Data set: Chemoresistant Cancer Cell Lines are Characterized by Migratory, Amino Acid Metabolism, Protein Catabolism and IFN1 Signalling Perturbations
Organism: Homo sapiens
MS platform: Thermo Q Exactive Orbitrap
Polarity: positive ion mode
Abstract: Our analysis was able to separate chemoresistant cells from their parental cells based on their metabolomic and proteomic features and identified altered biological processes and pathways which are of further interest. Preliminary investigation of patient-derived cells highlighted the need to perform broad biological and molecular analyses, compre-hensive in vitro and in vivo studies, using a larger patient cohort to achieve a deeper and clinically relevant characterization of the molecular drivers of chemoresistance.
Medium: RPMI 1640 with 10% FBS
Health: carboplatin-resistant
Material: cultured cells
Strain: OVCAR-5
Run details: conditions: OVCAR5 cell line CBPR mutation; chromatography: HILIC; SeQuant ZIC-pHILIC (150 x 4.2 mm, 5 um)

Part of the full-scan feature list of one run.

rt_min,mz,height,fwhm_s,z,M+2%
14.09,174.087,3.6e6,16,-,-
14.09,131.962,6.2e5,17,-,-
14.09,341.101,5.6e5,9,-,-
14.10,285.817,7.5e5,17,-,-
14.10,227.187,6.1e5,10,-,-
14.12,220.082,2.3e6,11,-,-
14.12,146.081,5.9e5,14,-,-
14.12,464.883,5.8e5,14,-,-
14.12,211.913,5.5e5,12,-,-
14.12,335.095,5.5e5,13,-,-
14.13,144.998,2.1e6,25,-,-
14.13,144.963,1.8e6,6,-,-
14.13,146.968,1.1e6,19,-,-
14.13,146.961,8.6e5,8,-,-
14.13,391.284,6.5e5,15,-,-
14.13,402.882,6.1e5,14,-,-
14.13,349.766,5.5e5,12,-,-
14.15,144.967,1.3e6,21,-,-
14.16,370.013,3.6e6,16,-,-
14.16,380.900,1.1e6,18,-,-
14.16,500.713,6.3e5,12,-,-
14.18,188.176,2.9e6,42,-,-
14.18,276.728,1.7e6,24,2,-
14.19,372.010,2.2e6,11,-,-
14.19,563.891,9.5e5,8,-,-
14.19,445.164,6.8e5,4,-,-
14.21,133.063,3.4e6,11,-,-
14.21,146.165,1.5e6,33,-,-
14.21,433.932,8.0e5,18,-,-
14.22,362.241,2.2e6,8,2,-
14.22,286.151,1.2e6,18,-,-
14.22,263.124,1.1e6,5,-,-
14.24,352.253,1.6e6,19,-,-
14.24,343.994,9.2e5,6,-,-
14.25,318.900,1.5e6,22,-,-
14.25,212.936,1.2e6,16,-,-
14.27,176.030,2.0e6,16,-,-
14.27,349.265,1.6e6,16,-,-
14.27,526.883,1.6e6,15,-,-
14.27,281.993,1.3e6,10,-,-
14.27,217.129,1.2e6,10,-,-
14.27,244.079,7.5e5,7,-,-
14.28,274.910,2.8e6,11,-,-
14.28,190.071,1.4e6,13,-,-
14.28,358.918,1.2e6,8,-,-
14.30,282.119,1.6e6,16,-,-
14.31,115.051,1.6e6,17,-,-
14.31,237.023,1.5e6,9,-,-
14.33,323.958,3.3e6,7,-,-
14.33,296.918,2.7e6,21,-,-
14.33,325.956,2.6e6,8,-,-
14.34,216.033,3.6e6,7,-,-
14.34,285.128,3.6e6,8,-,-
14.36,225.034,1.7e6,6,-,-
14.36,106.972,1.6e6,31,-,-
14.38,504.303,1.7e6,8,-,-
14.38,453.846,1.5e6,11,-,-
14.39,233.999,1.7e6,5,-,-
14.42,332.069,1.1e6,10,-,-
14.44,212.018,1.9e6,6,-,-
14.45,131.314,2.9e6,10,-,-
14.47,221.988,1.8e6,15,-,-
14.47,204.056,1.3e6,6,-,-
14.47,260.136,1.3e6,7,-,-
14.48,102.055,2.8e6,13,-,-
14.50,125.076,2.3e6,10,-,-
14.50,132.048,1.5e6,5,-,-
14.50,244.871,1.1e6,11,-,-
14.51,431.995,3.1e6,14,-,-
14.51,489.954,1.9e6,13,-,-
14.54,214.091,2.4e6,33,-,-
14.54,513.138,1.1e6,5,-,-
14.56,261.011,2.4e6,39,-,-
14.56,353.058,1.5e6,14,-,-
14.57,182.816,2.8e6,15,-,-
14.57,491.156,2.0e6,6,-,-
14.57,179.049,1.5e6,13,-,-
14.59,184.037,2.8e6,10,-,-
14.59,395.161,2.0e6,6,-,-
14.59,287.993,1.9e6,15,-,-
14.59,92.059,9.2e5,16,-,-
14.60,228.037,3.3e6,17,-,-
14.60,104.107,1.6e6,13,-,-
14.60,212.087,1.0e6,8,-,-
14.62,266.010,2.7e6,15,-,-
14.62,381.927,1.6e6,13,-,-
14.62,90.059,7.6e5,5,-,-
14.63,386.118,2.6e6,15,-,-
14.63,374.236,1.9e6,19,-,-
14.63,345.951,1.2e6,9,-,-
14.63,212.106,1.1e6,12,-,-
14.65,389.121,2.8e6,8,-,-
14.65,323.970,1.2e6,9,-,-
14.65,116.071,9.2e5,20,-,-
14.66,86.096,3.0e6,13,-,-
14.66,134.019,2.8e6,12,-,-
14.66,401.913,1.9e6,12,-,-
14.66,321.972,1.6e6,12,-,-
14.66,309.891,1.1e6,7,-,-
14.66,425.809,6.0e5,6,-,-
14.68,191.977,2.2e6,11,-,-
14.68,379.931,1.8e6,17,-,-
14.68,453.846,1.6e6,11,-,-
14.68,403.910,1.4e6,14,-,-
14.68,110.071,1.2e6,29,-,-
14.69,187.081,1.5e6,18,-,-
14.74,184.114,1.7e6,13,-,-
14.74,181.931,1.0e6,9,-,-
14.75,488.655,7.5e5,12,-,-
14.77,154.100,2.1e6,12,-,-
14.77,744.795,1.6e6,25,-,-
14.77,267.098,1.3e6,14,-,-
14.78,198.098,3.0e6,15,-,-
14.78,745.756,1.6e6,26,-,-
14.78,746.792,1.1e6,15,-,-
14.78,751.746,9.6e5,27,-,-
14.78,731.927,8.7e5,11,-,-
14.80,737.842,2.6e6,15,-,-
14.80,730.890,1.7e6,14,-,-
14.80,749.749,1.6e6,12,-,-
14.80,180.087,1.1e6,6,-,-
14.80,748.714,1.0e6,10,-,-
14.80,758.625,7.4e5,5,-,-
14.80,250.161,7.2e5,11,-,-
14.81,148.073,2.0e6,5,-,-
14.81,735.846,1.8e6,16,-,-
14.81,725.934,1.8e6,15,-,-
14.81,727.931,1.5e6,15,-,-
14.81,722.977,1.5e6,9,-,-
14.81,734.883,1.5e6,15,-,-
14.81,86.096,1.4e6,9,-,-
14.81,720.978,1.2e6,11,-,-
14.81,738.804,1.0e6,23,-,-
14.81,183.997,8.3e5,15,-,-
14.81,718.983,6.7e5,7,-,-
14.83,147.096,2.5e6,11,-,-
14.83,739.840,2.2e6,9,-,-
14.83,747.754,2.0e6,28,-,-
14.83,732.887,1.8e6,15,-,-
14.83,740.801,1.7e6,26,-,-
14.83,729.929,1.3e6,11,-,-
14.83,736.879,9.1e5,20,-,-
14.83,188.952,9.0e5,14,-,-
14.83,340.281,8.1e5,16,-,-
14.83,774.528,6.5e5,5,-,-
14.84,754.705,1.5e6,28,-,-
14.84,716.024,9.2e5,17,-,-
14.84,190.118,8.5e5,13,-,-
14.84,138.901,7.9e5,18,-,-
14.84,181.999,7.7e5,16,-,-
14.84,178.059,7.5e5,15,-,-
14.84,249.185,6.8e5,6,-,-
14.86,724.972,1.6e6,10,-,-
14.86,171.113,1.3e6,48,-,-
14.86,191.910,1.2e6,34,-,-
14.86,743.758,9.3e5,16,-,-
14.88,696.537,1.2e6,32,-,-
14.88,151.048,7.8e5,13,-,-
14.89,149.080,2.3e6,12,-,-
14.89,565.751,1.6e6,16,-,-
14.89,148.041,1.2e6,13,-,-
14.89,147.057,1.0e6,14,-,-
14.89,186.954,9.5e5,21,-,-
14.89,130.033,6.0e5,6,-,-
14.91,395.215,2.8e6,37,-,-
14.91,742.798,2.2e6,24,-,-
14.91,306.958,1.5e6,13,-,-
14.91,382.057,1.3e6,8,-,-
14.91,380.922,8.2e5,15,-,-
14.91,213.996,6.8e5,9,-,-
14.92,391.876,1.7e6,15,-,-
14.92,574.059,1.2e6,8,-,-
14.92,580.896,1.0e6,9,-,-
14.92,567.945,9.0e5,12,-,-
14.92,733.849,8.8e5,21,-,-
14.92,271.950,6.3e5,14,-,-
14.92,366.913,6.1e5,14,-,-
14.94,320.967,3.4e6,16,-,-
14.94,248.999,2.0e6,14,-,-
14.94,360.075,1.1e6,8,-,-
14.94,552.077,9.9e5,6,-,-
14.94,741.835,9.3e5,20,-,-
14.94,333.918,9.3e5,14,-,-
14.94,131.034,8.7e5,11,-,-
14.94,365.900,8.0e5,12,-,-
14.94,338.093,7.8e5,5,-,-
14.94,367.897,7.4e5,10,-,-
14.95,136.064,3.4e6,13,-,-
14.95,339.077,3.2e6,9,-,-
14.95,378.925,3.0e6,34,-,-
14.95,376.928,3.0e6,24,-,-
14.95,462.982,2.7e6,11,-,-
14.95,171.077,2.6e6,12,-,-
14.95,101.071,2.5e6,11,-,-
14.95,110.027,2.2e6,11,-,-
14.95,184.135,1.9e6,5,-,-
14.95,381.103,1.6e6,9,-,-
14.95,522.938,1.5e6,10,-,-
14.95,569.942,1.4e6,12,-,-
14.95,509.987,1.3e6,12,-,-
14.95,184.041,1.3e6,8,-,-
14.95,638.854,1.1e6,6,-,-
14.95,263.008,1.0e6,15,-,-
14.95,464.979,9.4e5,10,-,-
14.95,308.954,7.8e5,15,-,-
14.95,396.218,7.3e5,23,-,-
14.95,131.048,7.1e5,12,-,-
14.95,440.015,5.7e5,7,-,-
14.97,405.023,2.7e6,9,-,-
14.97,520.940,2.2e6,10,-,-
14.97,503.800,2.1e6,14,-,-
14.97,372.088,2.0e6,11,-,-
14.97,452.028,1.9e6,11,-,-
14.97,220.019,1.6e6,13,-,-
14.97,441.000,1.5e6,8,-,-
14.97,353.108,1.4e6,15,-,-
14.97,383.116,1.4e6,13,-,-
14.97,147.061,1.3e6,5,-,-
14.97,279.686,1.0e6,10,-,-
14.97,561.758,1.0e6,15,-,-
14.97,567.749,9.5e5,15,-,-
14.97,130.068,8.5e5,8,-,-
14.97,364.916,7.9e5,10,-,-
14.97,153.084,7.9e5,10,-,-
14.97,88.039,7.7e5,10,-,-
14.97,311.958,6.7e5,7,-,-
14.98,449.835,2.4e6,15,-,-
14.98,149.058,1.9e6,11,-,-
14.98,511.984,1.2e6,11,-,-
14.98,147.123,1.0e6,10,-,-
14.98,596.040,7.8e5,9,-,-
14.98,451.832,7.3e5,12,-,-
14.98,554.798,5.8e5,13,-,-
15.00,244.079,3.0e6,25,-,-
15.00,505.797,2.9e6,15,-,-
15.00,563.755,2.1e6,15,-,-
15.00,507.794,2.1e6,15,-,-
15.00,578.900,1.6e6,8,-,-
15.00,492.846,1.2e6,27,-,-
15.00,152.032,1.1e6,15,-,-
15.00,116.034,6.7e5,8,-,-
15.01,621.713,1.1e6,15,-,-
15.01,160.133,8.3e5,11,-,-
15.01,349.265,7.3e5,10,-,-
15.03,752.709,2.0e6,30,-,-
15.03,757.664,1.6e6,29,-,-
15.03,750.711,1.5e6,27,-,-
15.03,147.093,1.1e6,8,-,-
15.03,623.710,1.1e6,16,-,-
15.03,148.015,8.9e5,12,-,-
15.03,552.802,8.0e5,12,-,-
15.03,217.105,6.1e5,67,-,-
15.04,494.843,1.6e6,13,-,-
15.04,765.577,1.5e6,16,-,-
15.04,496.840,1.1e6,31,-,-
15.04,766.618,9.8e5,48,-,-
15.04,176.103,6.4e5,10,-,-
15.06,748.715,1.0e6,12,-,-
15.06,753.670,7.8e5,10,-,-
15.06,464.836,7.5e5,20,-,-
15.07,769.572,1.4e6,15,-,-
15.07,770.534,1.4e6,15,-,-
15.07,162.076,7.3e5,12,-,-
15.07,758.625,6.8e5,13,-,-
15.07,195.003,5.8e5,10,-,-
15.07,216.985,5.8e5,7,-,-
15.09,764.617,1.5e6,17,-,-
15.09,173.021,7.6e5,8,-,-
15.10,142.901,2.3e6,35,-,-
15.10,121.975,2.2e6,56,-,-
15.10,760.623,1.5e6,13,-,-
15.10,772.532,1.5e6,19,-,-
15.10,755.667,1.3e6,32,-,-
15.10,782.441,1.1e6,36,-,-
15.10,193.907,1.0e6,34,-,-
15.10,761.657,9.3e5,27,-,-
15.10,771.568,8.8e5,13,-,-
15.10,781.479,7.4e5,12,-,-
15.10,773.492,7.4e5,15,-,-
15.10,763.579,6.7e5,15,-,-
15.12,488.656,3.1e6,29,-,-
15.12,318.773,2.8e6,34,-,-
15.12,762.620,1.6e6,19,-,-
15.12,759.661,1.4e6,18,-,-
15.12,777.486,1.2e6,15,-,-
15.12,779.482,9.5e5,16,-,-
15.12,780.444,8.6e5,30,-,-
15.12,756.701,8.4e5,29,-,-
15.13,434.691,3.3e6,30,-,-
15.13,767.574,1.6e6,18,-,-
15.13,774.529,1.3e6,33,-,-
15.13,179.933,1.1e6,33,-,-
15.13,784.438,9.4e5,24,-,-
15.15,428.699,2.4e6,30,-,-
15.15,202.856,6.4e5,33,-,-
15.15,378.729,6.3e5,29,-,-
15.15,778.447,6.2e5,15,-,-
15.15,675.036,5.9e5,15,-,-
15.16,548.611,1.8e6,29,-,-
15.16,426.991,1.6e6,13,-,-
15.16,775.489,1.1e6,20,-,-
15.16,494.647,9.4e5,28,-,-
15.16,552.606,7.8e5,28,-,-
15.16,544.617,6.0e5,26,-,-
15.16,256.007,5.9e5,9,-,-
15.18,234.025,3.5e6,11,-,-
15.18,630.070,3.4e6,15,1,-
15.18,376.732,2.5e6,32,-,-
15.18,104.071,2.4e6,13,-,-
15.18,260.815,1.6e6,33,-,-
15.18,550.609,1.6e6,28,-,-
15.18,486.658,1.4e6,27,-,-
15.18,608.089,1.2e6,15,-,-
15.18,335.947,9.7e5,10,-,-
15.18,204.087,7.7e5,12,-,-
15.18,610.563,6.5e5,22,-,-
15.19,674.034,2.6e6,15,-,-
15.19,216.014,1.6e6,9,-,-
15.19,237.996,1.6e6,11,-,-
15.19,244.202,1.4e6,10,-,-
15.19,608.567,1.0e6,26,-,-
15.19,313.966,9.7e5,12,-,-
15.21,492.649,2.4e6,29,-,-
15.21,731.993,1.3e6,14,-,-
15.21,776.527,8.1e5,30,-,-
15.21,789.950,6.9e5,15,-,-
15.21,625.115,6.1e5,14,-,-
15.21,791.949,5.8e5,9,-,-
15.22,428.037,5.8e5,16,-,-
15.22,199.128,5.7e5,17,-,-
15.24,227.114,1.9e6,13,-,-
15.24,285.241,1.4e6,34,2,-
15.24,259.946,1.3e6,9,-,-
15.24,178.086,1.1e6,52,-,-
15.24,317.905,8.8e5,9,-,-
15.24,576.631,5.8e5,26,-,-
15.24,786.435,5.6e5,27,-,-
15.25,249.054,1.4e6,12,-,-
15.25,315.908,1.3e6,10,-,-
15.25,398.325,1.2e6,18,-,-
15.25,373.866,1.0e6,9,-,-
15.25,431.825,7.6e5,10,-,-
15.27,199.991,2.8e6,10,-,-
15.27,292.942,9.4e5,10,-,-
15.27,433.822,9.4e5,11,-,-
15.27,237.964,8.1e5,9,-,-
15.27,128.943,6.0e5,7,-,-
15.27,294.939,5.7e5,9,-,-
15.28,257.949,3.2e6,11,-,-
15.28,235.967,2.0e6,9,-,-
15.28,234.983,1.3e6,12,-,-
15.28,375.863,1.0e6,10,-,-
15.28,260.027,9.2e5,11,-,-
15.28,116.034,7.3e5,8,-,-
15.28,491.781,7.0e5,9,-,-
15.28,352.897,6.5e5,8,-,-
15.28,468.815,5.6e5,8,-,-
15.30,155.043,3.2e6,11,-,-
15.30,216.063,2.4e6,11,-,-
15.30,238.045,1.3e6,13,-,-
15.30,350.900,6.5e5,11,-,-
15.31,102.128,8.1e5,7,-,-
15.31,512.682,5.7e5,26,-,-
15.33,626.682,8.6e5,22,-,-
15.33,245.113,8.2e5,13,-,-
15.34,213.124,6.1e5,13,-,-
15.38,482.744,1.8e6,25,-,-
15.38,182.893,1.5e6,25,-,-
15.38,458.714,1.1e6,27,-,-
15.38,800.557,6.7e5,18,-,-
15.39,478.703,1.5e6,19,-,-
15.39,606.569,1.2e6,28,-,-
15.39,470.689,8.6e5,26,-,-
15.39,682.643,7.7e5,18,-,-
15.39,298.097,7.6e5,16,-,-
15.39,526.708,6.9e5,12,-,-
15.39,660.614,5.5e5,15,-,-
15.41,340.803,2.0e6,22,-,-
15.41,480.747,1.1e6,18,-,-
15.41,568.724,1.1e6,21,-,-
15.41,436.688,1.0e6,29,-,-
15.41,684.641,7.0e5,17,-,-
15.41,602.656,6.1e5,24,-,-
15.41,634.589,5.9e5,23,-,-
15.42,240.852,3.0e6,23,-,-
15.42,422.741,1.9e6,19,-,-
15.42,118.123,1.8e6,9,-,-
15.42,352.775,1.7e6,27,-,-
15.42,456.720,1.4e6,26,-,-
15.42,546.614,1.4e6,28,-,-
15.42,282.844,1.4e6,26,-,-
15.42,396.765,1.3e6,20,-,-
15.42,516.675,9.8e5,25,-,-
15.42,604.573,9.7e5,26,-,-
15.42,572.637,8.9e5,18,-,-
15.42,472.686,8.6e5,23,-,-
15.42,658.616,7.8e5,21,-,-
15.42,424.738,6.5e5,19,-,-
15.42,300.807,6.4e5,22,-,-
15.44,298.810,2.5e6,26,-,-
